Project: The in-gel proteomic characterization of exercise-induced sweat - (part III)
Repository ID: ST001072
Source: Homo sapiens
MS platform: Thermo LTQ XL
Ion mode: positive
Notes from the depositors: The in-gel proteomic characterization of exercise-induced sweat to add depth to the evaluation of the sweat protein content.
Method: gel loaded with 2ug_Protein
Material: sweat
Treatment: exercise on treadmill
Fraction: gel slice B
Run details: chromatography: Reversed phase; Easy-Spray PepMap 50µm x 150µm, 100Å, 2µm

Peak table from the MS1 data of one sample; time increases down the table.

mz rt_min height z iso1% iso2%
750.485 58.42 6.6e4 - - -
822.544 58.42 6.6e4 - - -
544.369 58.42 6.6e4 - - -
826.538 58.42 6.6e4 - - -
588.395 58.42 6.5e4 - - -
924.612 58.42 6.4e4 - - -
616.426 58.42 6.2e4 - - -
777.481 58.42 6.2e4 - - -
486.326 58.42 6.2e4 - - -
954.621 58.42 6.2e4 - - -
808.524 58.42 6.1e4 - - -
615.395 58.42 6.1e4 - - -
558.384 58.42 6.0e4 - - -
733.455 58.42 5.8e4 - - -
386.246 58.42 5.6e4 - - -
602.410 58.42 5.5e4 - - -
646.437 58.42 5.5e4 - - -
690.463 58.42 5.3e4 - - -
470.332 58.42 5.3e4 - - -
1072.688 58.42 5.2e4 - - -
530.353 58.42 5.1e4 - - -
659.421 58.42 5.0e4 - - -
792.531 58.42 4.8e4 - - -
989.635 58.42 4.7e4 - - -
618.406 58.42 4.7e4 - - -
838.535 58.42 4.5e4 - - -
660.453 58.42 4.2e4 - - -
602.382 58.42 3.9e4 - - -
399.258 58.42 3.9e4 - - -
704.478 58.42 3.9e4 - - -
928.605 58.42 3.8e4 - - -
395.263 58.42 3.5e4 - - -
426.277 58.42 3.5e4 - - -
748.506 58.42 3.0e4 - - -
443.284 58.42 2.9e4 - - -
537.335 58.42 2.8e4 - - -
377.263 58.53 2.2e5 - - -
1158.759 58.53 8.0e4 - - -
968.638 58.53 6.8e4 - - -
880.584 58.53 5.0e4 - - -
487.311 58.53 3.7e4 - - -
415.211 58.75 2.9e6 1 27 -
432.238 58.75 5.8e5 - - -
355.284 59.28 6.5e4 1 24 -
357.300 59.28 4.0e4 1 20 -
595.380 59.56 2.9e4 1 33 -
639.406 59.56 2.8e4 1 38 -
683.433 59.56 2.4e4 1 35 -
551.354 59.56 2.0e4 1 33 -
627.480 60.12 9.5e4 1 37 7
397.292 60.12 3.1e4 - - -
352.339 60.12 2.2e4 1 20 -
357.300 60.12 1.9e4 - - -
482.324 60.25 2.0e5 1 25 -
395.277 60.25 5.0e4 1 18 -
641.496 60.25 3.1e4 1 39 -
427.303 60.38 6.3e4 1 26 -
387.310 60.38 2.3e4 - - -
387.205 60.50 1.2e5 - - -
371.228 60.50 2.7e4 - - -
371.101 60.63 7.4e4 - - -
1113.181 60.88 1.3e5 - - -
1112.981 60.88 1.1e5 - - -
1112.780 60.88 1.0e5 1 38 -
1113.381 60.88 8.3e4 - - -
927.651 60.88 7.4e4 - - -
1113.581 60.88 5.6e4 - - -
927.485 60.88 5.5e4 3 118 -
927.985 60.88 4.7e4 - - -
1112.581 60.88 3.7e4 - - -
1390.975 60.88 3.3e4 - - -
1390.724 60.88 3.1e4 - - -
1391.476 60.88 2.4e4 - - -
1391.225 60.88 2.3e4 - - -
1135.583 61.71 3.8e4 - - -
908.600 61.71 3.4e4 1 23 -
1166.474 61.71 3.2e4 2 125 -
1048.230 61.71 3.0e4 - - -
973.285 61.71 2.8e4 - - -
1167.101 61.71 2.6e4 - - -
908.869 61.71 2.1e4 - - -
1134.663 61.71 2.1e4 - - -
908.534 61.84 5.5e4 - - -
1166.850 61.84 4.5e4 - - -
973.570 61.84 4.3e4 1 28 -
1166.599 61.84 4.1e4 - - -
973.501 61.84 3.9e4 - - -
1047.997 61.84 3.7e4 - - -
1166.726 61.84 3.7e4 - - -
1135.415 61.84 3.5e4 - - -
1037.311 61.84 3.2e4 - - -
1362.198 61.84 3.0e4 - - -
1048.152 61.84 2.9e4 - - -
1048.383 61.84 2.7e4 - - -
1238.452 61.84 2.6e4 - - -
973.925 61.84 2.5e4 1 28 -
1167.227 61.84 2.4e4 - - -
1135.330 61.84 2.2e4 3 114 -
973.714 61.84 2.1e4 - - -
1238.727 61.84 2.0e4 - - -
